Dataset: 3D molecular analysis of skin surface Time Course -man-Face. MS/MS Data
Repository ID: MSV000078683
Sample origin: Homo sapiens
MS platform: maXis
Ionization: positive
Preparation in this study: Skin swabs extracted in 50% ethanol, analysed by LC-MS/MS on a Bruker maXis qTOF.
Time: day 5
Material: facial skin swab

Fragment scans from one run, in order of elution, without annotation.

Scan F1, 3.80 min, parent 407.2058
# ++++ > 50 %
405.2275, 407.2006
# +++ 15–50 %
129.0707, 163.0665, 178.9118, 190.0617, 203.8041, 251.1266, 293.1287, 304.1065, 344.2214, 345.2376, 364.2184, 377.0966, 385.1276, 386.1047, 405.1936, 405.2536

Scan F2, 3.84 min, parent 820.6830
# ++++ > 50 %
804.0122, 819.1224, 820.6860
# +++ 15–50 %
164.0491, 195.1245, 266.0928, 286.1511, 322.2043, 323.0838, 343.0666, 346.1590, 550.3076, 612.2978, 668.4206, 781.2241, 807.9505, 817.9307, 818.4902

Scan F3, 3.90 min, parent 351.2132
# ++++ > 50 %
351.2133
# +++ 15–50 %
349.2041
# ++ 4–15 %
107.0124, 115.9994, 124.0486, 186.1064, 217.0775, 237.1030, 238.2062, 249.1133, 251.1246, 254.1267, 265.1096, 267.0868, 274.0599, 289.0941, 333.1705, 349.1310

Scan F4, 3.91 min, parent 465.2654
# ++++ > 50 %
89.9949, 91.0554, 122.0593, 173.0949, 173.8630, 184.1107, 200.1324, 250.1069, 263.1785, 282.0714, 311.1855, 331.9908, 376.0995, 428.9145, 447.3310, 463.1401, 463.1903, 463.2754

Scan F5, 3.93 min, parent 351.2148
# ++++ > 50 %
351.2146
# ++ 4–15 %
111.1364, 147.1146, 201.1364, 212.1272, 218.8644, 240.9236, 249.0980, 271.2931, 295.1016, 305.1660, 308.7017, 331.1541, 331.6904, 333.0987, 333.2063, 335.2157, 349.1954

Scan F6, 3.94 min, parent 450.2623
# ++++ > 50 %
225.0645, 291.2032, 450.2559
# +++ 15–50 %
98.1057, 107.0846, 197.1006, 228.0903, 237.1173, 277.1006, 287.1283, 307.1894, 343.6788, 349.7044, 361.1218, 388.2195, 413.2243, 432.2372, 442.7299

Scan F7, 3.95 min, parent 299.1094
# ++++ > 50 %
299.1115
# +++ 15–50 %
257.2451, 271.0801, 297.1601
# ++ 4–15 %
109.1001, 128.0778, 171.0588, 173.1005, 193.1297, 193.1557, 194.0695, 197.1342, 214.1030, 215.0856, 227.0336, 241.0967, 260.1077, 283.2029

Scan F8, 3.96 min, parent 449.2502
# ++++ > 50 %
139.0402, 155.1119, 171.1187, 181.1176, 217.1337, 223.1310, 259.1200, 268.0868, 286.0603, 363.2090, 391.2057, 399.2337, 410.1479, 431.2088, 432.2315, 447.1887, 447.2584, 449.2467

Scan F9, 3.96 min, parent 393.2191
# ++++ > 50 %
157.0988, 206.1150, 284.8431, 333.0912, 336.6714, 353.1445, 354.2600, 391.2024, 393.2185
# +++ 15–50 %
136.0501, 181.0881, 209.0859, 287.8405, 303.1563, 347.1337, 350.8481, 373.2302, 375.1822

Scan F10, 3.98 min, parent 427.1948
# ++++ > 50 %
199.1570, 291.2032, 409.1206, 425.2525
# +++ 15–50 %
95.0856, 143.0727, 209.1175, 220.9363, 275.8689, 277.1928, 279.0548, 380.7345, 381.1385, 388.8983, 391.2410, 405.7581, 425.2072, 425.2897

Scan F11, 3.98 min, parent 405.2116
# ++++ > 50 %
141.0752, 227.1205, 245.1378, 351.2023, 369.2009, 402.2337, 403.1366
# +++ 15–50 %
160.1317, 183.1105, 190.0728, 199.1485, 243.1251, 283.0923, 306.1786, 361.0727, 383.1198, 385.2249, 387.2138

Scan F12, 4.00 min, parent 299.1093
# ++++ > 50 %
299.1085
# +++ 15–50 %
106.8870, 107.0517, 239.2398, 257.1470, 263.1951, 265.0809, 271.0833, 297.2414
# ++ 4–15 %
165.0704, 197.0560, 239.0798, 253.0970, 257.2459, 265.1846, 274.9045, 277.8692, 297.2767

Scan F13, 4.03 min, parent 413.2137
# ++++ > 50 %
413.2133
# +++ 15–50 %
229.1165
# ++ 4–15 %
209.0397, 229.1496, 238.0253, 262.1499, 286.9901, 316.0959, 332.8804, 379.1549, 380.2453, 393.2670, 397.1445, 397.1842, 407.8534, 411.1560, 411.2432, 411.3578

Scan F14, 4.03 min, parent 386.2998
# ++++ > 50 %
107.9700, 108.0900, 199.1795, 263.0756
# +++ 15–50 %
123.0422, 129.0662, 160.1292, 161.1331, 178.0078, 179.1062, 191.0866, 227.1415, 227.1749, 228.1955, 276.0739, 326.0131, 355.1219, 384.2031

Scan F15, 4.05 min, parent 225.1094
# ++++ > 50 %
225.1058
# +++ 15–50 %
99.0780, 112.9841, 131.0408, 140.9523, 145.9340, 149.1371, 150.0866, 159.9630, 167.0734, 175.0435, 191.1003, 193.1279, 207.1391, 208.1429, 209.0829, 210.1894, 221.0398

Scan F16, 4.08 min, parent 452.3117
# ++++ > 50 %
109.9979, 217.0489, 235.0746, 328.1622, 449.2384, 450.2460
# +++ 15–50 %
141.0587, 147.0856, 203.1682, 213.1373, 223.0953, 239.0706, 241.1369, 246.1135, 249.1483, 295.1564, 443.7190, 449.1606

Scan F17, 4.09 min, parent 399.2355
# ++++ > 50 %
399.2370
# +++ 15–50 %
91.9275, 118.1532, 123.1130, 143.0847, 178.1461, 211.1191, 223.1430, 235.1357, 243.0384, 251.1662, 331.2414, 345.2305, 351.1764, 354.2827, 361.1675, 367.2409, 397.1726

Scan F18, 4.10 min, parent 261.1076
# ++++ > 50 %
261.1101
# +++ 15–50 %
105.0677, 130.0813, 214.1060, 216.7732, 225.0617, 227.1747, 243.1873, 246.0480, 259.2035
# ++ 4–15 %
78.0494

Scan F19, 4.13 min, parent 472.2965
# ++++ > 50 %
127.0011, 156.0876, 210.1608, 241.0998, 259.1265, 261.1134, 269.1306, 272.0510, 297.7574, 309.1496, 348.2360, 393.2080, 405.6740, 407.1024, 435.8432, 438.0856, 462.2377, 472.2986

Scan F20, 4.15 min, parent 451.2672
# ++++ > 50 %
449.2473, 451.2613
# +++ 15–50 %
123.1305, 175.1120, 183.0646, 221.0723, 225.1092, 234.1568, 272.8491, 290.9790, 296.0287, 303.0834, 393.2143, 400.2043, 413.1843, 413.2490, 415.2258, 432.2561

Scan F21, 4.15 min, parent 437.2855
# ++++ > 50 %
435.2401, 435.2647
# +++ 15–50 %
82.0304, 107.0928, 137.0571, 185.1304, 195.1105, 201.1194, 209.0742, 235.0927, 277.1728, 290.1681, 362.0111, 372.2347, 400.2083, 403.0802, 435.2471, 437.2827

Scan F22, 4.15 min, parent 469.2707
# ++++ > 50 %
467.2607
# +++ 15–50 %
121.0422, 191.1305, 193.1196, 217.1394, 235.1324, 239.1351, 267.1652, 292.0797, 293.1456, 306.9347, 359.0370, 407.6563, 431.2552, 433.2787, 447.8957, 452.2913, 454.0920

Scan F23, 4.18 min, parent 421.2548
# ++++ > 50 %
95.0992, 112.1332, 213.1114, 245.1380, 383.2303, 401.2119, 419.2438, 421.2600
# +++ 15–50 %
119.0852, 139.0801, 149.0959, 157.0888, 207.1134, 221.0962, 233.1677, 273.1057, 284.1415, 335.1867

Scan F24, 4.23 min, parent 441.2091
# ++++ > 50 %
441.2108
# ++ 4–15 %
86.0773, 98.9254, 110.0688, 117.0910, 155.1093, 205.0532, 251.1280, 252.1699, 278.7953, 288.9149, 318.1158, 327.2179, 330.8606, 370.9612, 416.1467, 439.2224, 439.2589

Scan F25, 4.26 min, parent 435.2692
# ++++ > 50 %
433.2176, 435.2651
# +++ 15–50 %
190.8829, 191.0810, 240.1394, 247.0790, 281.0998, 286.8719, 306.1505, 319.1426, 359.1127, 401.2065, 402.2242, 415.1234, 417.2604, 433.2430, 433.7262
# ++ 4–15 %
381.2626

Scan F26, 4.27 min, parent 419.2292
# ++++ > 50 %
191.0727, 227.1315, 401.2129
# +++ 15–50 %
117.0609, 157.0895, 213.1087, 232.1237, 246.1320, 252.9733, 263.1270, 281.1865, 319.1497, 359.1500, 369.2340, 379.2832, 402.1176, 402.2197, 417.2222

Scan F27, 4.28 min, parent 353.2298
# ++++ > 50 %
353.2313
# +++ 15–50 %
221.1554, 257.2684, 273.1453, 302.6819, 316.7369, 351.1819, 351.2118
# ++ 4–15 %
187.1455, 215.1761, 221.1140, 265.1815, 285.1792, 293.1868, 301.1085, 335.1868, 337.2086, 347.7645

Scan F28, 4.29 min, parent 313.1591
# ++++ > 50 %
313.1599
# +++ 15–50 %
133.1064, 143.0799, 211.1690, 223.2500, 271.2703, 277.2179, 286.1480, 295.1257, 311.1546, 311.1886
# ++ 4–15 %
107.0497, 171.1057, 229.0293, 259.2002, 284.1147, 310.9124, 311.2529

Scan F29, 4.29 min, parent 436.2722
# ++++ > 50 %
120.0799, 147.0809, 153.0910, 196.0488, 222.0798, 252.0344, 267.0288, 382.2080, 394.2626, 412.7156, 421.3238, 434.2474, 436.2701
# +++ 15–50 %
209.0802, 255.0641, 408.1271, 417.2267, 418.2403

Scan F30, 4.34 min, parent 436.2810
# ++++ > 50 %
134.9935, 290.1546, 308.8765, 312.2295, 349.1872, 365.1613, 367.2444, 374.2564, 380.1676, 384.2688, 393.2157, 400.2522, 403.0483, 417.2555, 418.2772, 433.0386, 434.2488, 434.2991

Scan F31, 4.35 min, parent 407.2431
# ++++ > 50 %
357.1577, 387.2419
# +++ 15–50 %
111.0839, 190.9545, 224.0862, 275.0695, 276.1036, 290.1512, 297.1497, 315.2755, 323.2484, 346.9890, 369.0966, 370.2235, 381.6904, 388.2375, 391.2173, 391.3669

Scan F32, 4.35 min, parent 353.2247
# ++++ > 50 %
353.2276
# +++ 15–50 %
161.0371, 167.1018, 173.1528, 197.0503, 238.1298, 250.0664, 252.1701, 257.2427, 265.1489, 276.1466, 294.1552, 313.0812, 320.8589, 329.1796, 339.2141, 351.2144, 351.2847

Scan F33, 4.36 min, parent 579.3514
# ++++ > 50 %
577.3430, 579.3528
# +++ 15–50 %
165.0575, 181.1336, 183.1131, 248.1565, 263.1014, 285.0412, 293.1662, 317.1654, 322.1115, 403.2202, 405.2329, 459.9980, 521.3066, 523.3327, 523.6248, 577.3141

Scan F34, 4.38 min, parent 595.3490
# ++++ > 50 %
216.7702, 244.1410, 253.1034, 263.0918, 327.2039, 480.2578, 561.7590, 582.2455, 593.3331, 595.3432
# +++ 15–50 %
123.0511, 251.9301, 411.1038, 493.5159, 499.2494, 503.2374, 593.1303, 593.2369

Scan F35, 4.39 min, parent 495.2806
# ++++ > 50 %
115.0370, 125.0929, 191.0097, 226.9459, 291.1524, 493.2674
# +++ 15–50 %
105.0697, 139.0519, 155.0874, 221.1139, 227.1116, 239.0491, 271.1064, 283.1158, 306.1718, 370.1758, 426.3964, 462.3489

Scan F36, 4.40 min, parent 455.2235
# ++++ > 50 %
455.2234
# ++ 4–15 %
119.0548, 159.0782, 173.1083, 212.0925, 225.1214, 243.0196, 243.1282, 249.1577, 267.0938, 281.1000, 287.1251, 338.0679, 345.0750, 362.7274, 419.2554, 419.3160, 453.2007

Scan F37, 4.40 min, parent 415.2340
# ++++ > 50 %
159.0732, 397.2319, 415.2322
# +++ 15–50 %
182.0617, 197.0811, 206.0921, 210.0601, 211.1342, 261.1166, 270.1274, 279.2145, 299.1981, 333.8871, 350.1290, 397.2637, 412.2425, 413.2348, 413.6661

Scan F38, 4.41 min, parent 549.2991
# ++++ > 50 %
141.1674, 223.0745, 243.8052, 245.9355, 253.0844, 285.1455, 297.1017, 314.1811, 321.1371, 324.1831, 358.0649, 425.1110, 449.2407, 463.2676, 495.2461, 547.1608, 547.2742, 547.3307

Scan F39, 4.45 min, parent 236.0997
# ++++ > 50 %
125.0883, 145.0146, 153.1228, 158.9601, 163.0687, 177.0928, 178.0981, 178.2150, 179.0795, 194.9243, 200.1411, 213.2650, 226.9282
# +++ 15–50 %
171.1446

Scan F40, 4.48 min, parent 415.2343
# ++++ > 50 %
227.1297, 415.2302
# +++ 15–50 %
84.0617, 135.0790, 207.0645, 217.1686, 227.0513, 246.1381, 278.8983, 284.0975, 340.9462, 343.3981, 379.2022, 379.2676, 381.2042, 399.2531, 413.1827, 413.3111

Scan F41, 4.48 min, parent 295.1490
# ++++ > 50 %
295.1528
# +++ 15–50 %
123.0443, 152.0484, 157.1535, 177.0980, 209.1201, 215.1787, 226.9553, 235.1257, 251.2163, 257.2425, 264.0835, 293.0977, 293.1690, 293.2068, 293.2579
# ++ 4–15 %
275.1320, 289.0232

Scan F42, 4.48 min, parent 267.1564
# ++++ > 50 %
267.1558
# +++ 15–50 %
159.1232, 184.9896, 187.0336, 189.1654, 193.0835, 201.7661, 209.1835, 226.2094, 230.1508, 233.1801, 233.2196, 236.0977, 247.0038, 249.1826, 251.1973, 251.7749, 265.1396

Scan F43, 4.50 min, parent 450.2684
# ++++ > 50 %
145.1057, 171.1029, 206.1091, 213.1193, 228.1236, 312.0747, 317.1086, 417.2642, 433.2709, 435.2249, 447.2366, 448.2420, 448.2871
# +++ 15–50 %
157.0862, 309.1598, 391.1739, 399.1260, 415.2318

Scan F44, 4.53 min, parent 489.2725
# ++++ > 50 %
137.0873, 142.0721, 168.1220, 192.0754, 193.0835, 205.1558, 225.0255, 329.8983, 379.1668, 418.8918, 433.2744, 451.2357, 453.2439, 471.2737, 472.2572, 479.2676, 485.9967, 487.2416

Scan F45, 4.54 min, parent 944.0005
# ++++ > 50 %
943.9915
# +++ 15–50 %
99.0740, 131.0886, 175.1066, 255.0954, 317.1829, 363.0340, 402.2772, 459.1826, 499.2575, 501.2385, 523.2874, 530.0931, 535.1503, 580.3588, 830.5594, 884.6469, 931.9818

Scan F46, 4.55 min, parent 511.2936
# ++++ > 50 %
145.0649, 167.0630, 219.1263, 225.1509, 231.1422, 243.1183, 304.1305, 375.1585, 377.2006, 397.2354, 451.1658, 456.1000, 473.2822, 491.2055, 507.4916, 508.3229, 509.2735, 509.3122

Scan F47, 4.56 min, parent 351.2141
# ++++ > 50 %
351.2120
# +++ 15–50 %
128.0665, 278.0815, 334.2363
# ++ 4–15 %
77.9860, 216.0557, 231.1727, 239.1660, 251.0778, 283.1526, 289.1115, 291.0878, 309.2475, 333.1819, 349.1812, 349.1969, 349.3175
# + ≤ 4 %
259.0175

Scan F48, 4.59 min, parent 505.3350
# ++++ > 50 %
505.3368
# +++ 15–50 %
152.0805, 262.0533, 295.1324, 503.2378
# ++ 4–15 %
125.0928, 155.0623, 251.1283, 263.0789, 295.2043, 337.0915, 362.2423, 387.2281, 392.1037, 472.2745, 485.3130, 493.8591, 494.2412

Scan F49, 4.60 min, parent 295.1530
# ++++ > 50 %
295.1501
# +++ 15–50 %
96.1170, 103.0778, 123.0378, 151.1149, 155.1788, 157.1013, 167.1481, 201.1731, 203.0604, 211.0532, 231.2181, 239.1322, 255.2293, 277.2227, 278.1911, 278.2476, 293.2106

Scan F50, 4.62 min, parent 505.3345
# ++++ > 50 %
505.3354
# +++ 15–50 %
221.1109, 225.0347, 239.1013, 251.1818, 272.8623, 277.1729, 281.1400, 306.1472, 317.2151, 335.2084, 345.1895, 424.2495, 444.4737, 471.2714, 473.8760, 503.3309
# ++ 4–15 %
250.1797

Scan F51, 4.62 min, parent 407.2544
# ++++ > 50 %
387.2475, 407.2500
# +++ 15–50 %
85.9205, 123.0400, 145.0650, 185.0141, 276.2624, 279.1978, 313.2045, 345.1230, 357.1351, 364.3172, 368.2214, 369.2189, 379.2291, 389.2541, 390.1512, 405.2255

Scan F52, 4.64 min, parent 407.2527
# ++++ > 50 %
101.0635, 121.0457, 139.0504, 140.0510, 208.0595, 209.1193, 227.1323, 265.0774, 386.1358, 388.1878, 405.2247, 405.2590
# +++ 15–50 %
122.0463, 237.1417, 240.1517, 247.9056, 250.9704, 368.7217

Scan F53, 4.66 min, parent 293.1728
# ++++ > 50 %
123.0428, 131.9880, 173.1186, 207.0703, 223.9491, 226.9554, 242.1174, 254.0825, 256.0819, 265.1325, 273.1800, 274.1030, 283.1423, 291.1860, 293.1698
# +++ 15–50 %
111.0797, 138.9746, 276.2192

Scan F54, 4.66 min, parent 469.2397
# ++++ > 50 %
469.2355
# +++ 15–50 %
109.1042, 151.0781, 210.1086, 251.1852, 317.3780, 337.2520, 345.2374, 351.2207, 395.9989, 427.1937, 429.0551, 429.2117, 449.1939, 466.2511, 467.2296, 467.2640, 467.3719

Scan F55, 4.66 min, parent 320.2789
# ++++ > 50 %
302.2704, 320.2760
# +++ 15–50 %
102.0558, 102.0719, 135.1160, 136.0755, 177.0610, 229.0953, 277.1794, 277.2224, 285.1150, 290.1681, 294.1449, 303.1457, 304.1619, 308.3344, 318.2082, 318.2899

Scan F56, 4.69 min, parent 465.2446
# ++++ > 50 %
465.2455
# +++ 15–50 %
93.0683, 185.1116, 222.1450, 225.1064, 247.0733, 257.1598, 263.1596, 267.1784, 277.2194, 284.2623, 329.1653, 348.1914, 366.0403, 371.2143, 415.1937, 436.2379, 463.2660

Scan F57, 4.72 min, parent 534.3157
# ++++ > 50 %
534.3159
# +++ 15–50 %
107.9681, 127.1134, 151.1077, 233.1532, 263.1221, 273.1717, 277.0903, 303.1912, 309.1704, 375.2056, 386.1912, 389.2284, 393.2378, 433.1965, 488.2643, 512.8828, 531.2834

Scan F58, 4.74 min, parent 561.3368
# ++++ > 50 %
195.0996, 240.2322, 249.1075, 287.1555, 316.1563, 335.1759, 343.1479, 365.2834, 375.1707, 424.3932, 473.2700, 496.2921, 543.2944, 545.3096, 550.7703, 559.3193, 559.3605, 561.3422

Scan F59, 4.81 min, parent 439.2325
# ++++ > 50 %
436.2869, 439.2380
# +++ 15–50 %
129.0706, 207.1047, 210.9117, 243.1715, 245.0808, 253.1443, 303.9363, 311.1928, 329.1975, 336.1491, 337.0620, 353.2482, 378.1948, 421.2170, 423.1636, 437.2521

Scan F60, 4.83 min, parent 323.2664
# ++++ > 50 %
262.2138, 323.2648
# ++ 4–15 %
129.0503, 131.0795, 135.0513, 171.0535, 204.0058, 209.1577, 249.2078, 263.2145, 263.8152, 282.0750, 297.1152, 299.1669, 321.1620, 321.1939, 321.2511, 321.2832

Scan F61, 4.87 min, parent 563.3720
# ++++ > 50 %
561.3384, 563.3727
# +++ 15–50 %
145.0362, 147.9825, 213.1081, 214.1175, 289.1187, 356.2180, 363.2088, 376.1387, 387.2005, 420.8701, 449.2954, 462.2931, 481.8989, 482.6595, 507.4831, 543.2833

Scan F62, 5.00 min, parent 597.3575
# ++++ > 50 %
597.3585
# +++ 15–50 %
142.8844, 183.1212, 193.1196, 205.0105, 258.0892, 283.1759, 285.1251, 288.2896, 291.1521, 336.1856, 385.1705, 386.1555, 409.1888, 563.0187, 582.1778, 594.3398, 595.3433

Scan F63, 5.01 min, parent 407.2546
# ++++ > 50 %
407.2562
# +++ 15–50 %
405.2687
# ++ 4–15 %
121.0352, 172.0388, 234.1232, 265.2070, 266.1478, 267.1260, 282.1218, 297.1598, 321.2224, 341.2036, 369.2416, 373.1952, 377.2819, 390.7173, 404.2277, 405.2200

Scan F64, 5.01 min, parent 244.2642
# ++++ > 50 %
106.0142, 135.0512, 193.0946, 219.9521, 244.2636
# +++ 15–50 %
125.1261, 155.0572, 162.9165, 242.1917, 242.2797

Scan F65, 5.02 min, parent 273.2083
# ++++ > 50 %
254.2504
# +++ 15–50 %
231.2270, 255.2500
# ++ 4–15 %
104.9003, 105.0695, 135.0374, 142.8893, 224.2410, 225.1510, 230.0663, 236.2353, 254.2030, 254.2951, 255.2958, 261.1935, 271.1547, 271.2699, 273.2054

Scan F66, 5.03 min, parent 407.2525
# ++++ > 50 %
407.2522
# +++ 15–50 %
405.2289
# ++ 4–15 %
121.0436, 208.1426, 217.1273, 250.1226, 267.1648, 283.1788, 346.0548, 365.7045, 368.1738, 389.2439, 390.2469, 392.2527, 404.2913, 405.1602, 405.2018, 405.3765

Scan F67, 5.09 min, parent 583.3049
# ++++ > 50 %
583.3054
# +++ 15–50 %
129.0749, 149.0883, 159.0502, 221.0808, 253.0647, 261.1352, 263.1331, 270.2805, 290.2116, 326.2101, 341.0891, 402.2248, 550.3064, 560.2961, 580.3445, 581.3129, 581.3654

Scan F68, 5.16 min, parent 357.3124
# ++++ > 50 %
357.3174
# +++ 15–50 %
118.9722, 122.0467, 154.0675, 205.1787, 219.1677, 221.9343, 229.2038, 277.0701, 277.1806, 291.1997, 297.1736, 301.2048, 302.2177, 313.1128, 355.1331, 355.2194, 355.3207

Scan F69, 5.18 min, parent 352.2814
# ++++ > 50 %
153.0488, 350.2737, 352.2780
# +++ 15–50 %
144.0884, 147.0154, 209.0827, 209.1115, 219.0880, 231.1421, 255.2162, 287.1955, 309.1561, 313.2006, 315.1550, 315.1797, 319.1638, 337.1056, 350.3147

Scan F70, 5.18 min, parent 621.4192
# ++++ > 50 %
124.8324, 138.0303, 226.9523, 235.1200, 279.1010, 286.2114, 333.1924, 333.8539, 337.1896, 343.2395, 347.1963, 350.2029, 373.2142, 459.2465, 464.3060, 488.3160, 619.2758, 619.3281

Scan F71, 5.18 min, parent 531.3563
# ++++ > 50 %
115.1265, 185.0924, 207.1303, 210.1113, 226.9523, 227.1292, 333.2069, 405.2365, 411.2201, 416.2359, 417.2639, 421.1228, 478.3877, 497.2494, 500.2318, 528.3348, 529.2227, 529.3500

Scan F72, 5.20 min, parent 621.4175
# ++++ > 50 %
621.4141
# ++ 4–15 %
125.0971, 159.0855, 227.1712, 228.9957, 283.1455, 332.9599, 352.1199, 384.2177, 385.2678, 425.1062, 568.7095, 578.1265, 588.2389, 611.2830, 615.3839, 619.2486, 619.3306

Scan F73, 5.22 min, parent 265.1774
# ++++ > 50 %
265.1807
# +++ 15–50 %
131.0773, 175.1462, 213.7506, 221.1937, 227.2044, 247.1649, 249.1984, 255.0924, 259.1327, 263.1609
# ++ 4–15 %
206.9186
# + ≤ 4 %
189.1190

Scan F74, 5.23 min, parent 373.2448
# ++++ > 50 %
136.9313, 161.0977, 313.2114, 314.2183
# +++ 15–50 %
154.9309, 170.0735, 205.0105, 231.1877, 239.0732, 327.1064, 328.0250, 329.1036, 357.2065, 362.1739, 371.1795, 371.2281, 371.2376, 373.2463
